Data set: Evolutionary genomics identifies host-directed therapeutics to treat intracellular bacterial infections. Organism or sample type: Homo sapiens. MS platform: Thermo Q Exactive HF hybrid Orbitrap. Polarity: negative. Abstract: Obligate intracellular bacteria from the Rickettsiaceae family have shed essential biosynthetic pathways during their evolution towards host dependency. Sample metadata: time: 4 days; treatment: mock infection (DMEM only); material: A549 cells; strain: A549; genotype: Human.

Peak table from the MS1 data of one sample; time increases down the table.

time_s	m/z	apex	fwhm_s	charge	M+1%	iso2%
215	229.9523	1.8e5	19	-	-	-
215	217.0649	1.5e5	5	-	-	-
215	148.9799	1.3e5	15	-	-	-
215	132.8677	1.1e6	2	-	-	-
215	134.8650	7.4e5	2	-	-	-
215	157.0117	6.0e5	20	-	-	-
215	278.9808	5.4e5	16	-	-	-
215	213.8892	4.9e5	2	-	-	-
215	146.9829	4.5e5	10	-	-	-
215	215.8860	2.8e5	2	-	-	-
215	301.8927	2.1e5	22	-	-	-
215	227.0591	1.3e5	11	-	-	-
215	221.9027	1.0e5	14	-	-	-
216	174.0019	1.1e5	12	-	-	-
216	241.9736	1.4e5	10	-	-	-
217	237.0050	1.7e5	10	-	-	-
217	203.0346	1.6e5	5	-	-	-
217	231.9816	1.8e5	15	-	-	-
217	307.0017	1.4e5	4	-	-	-
217	333.0181	1.2e5	4	-	-	-
217	233.9468	1.2e5	6	-	-	-
218	89.0299	8.0e5	3	-	-	-
218	99.9258	3.4e5	20	-	-	-
218	250.9950	1.2e5	4	-	-	-
218	180.9172	1.1e5	7	-	-	-
218	94.9950	4.6e5	40	-	-	-
218	92.0070	3.4e5	322	-	-	-
218	112.9634	1.8e5	16	-	-	-
218	187.0318	1.3e5	4	-	-	-
218	183.0661	1.3e5	6	-	-	-
218	224.9991	1.2e5	7	-	-	-
219	187.0909	3.2e5	12	-	-	-
219	279.0681	1.8e5	12	-	-	-
219	134.0471	1.4e5	20	-	-	-
219	247.0008	1.0e5	9	-	-	-
221	187.0495	3.1e5	6	-	-	-
221	141.0557	1.2e5	24	-	-	-
221	202.0416	1.0e5	5	-	-	-
221	182.0539	2.9e5	11	-	-	-
221	187.0869	2.0e5	4	-	-	-
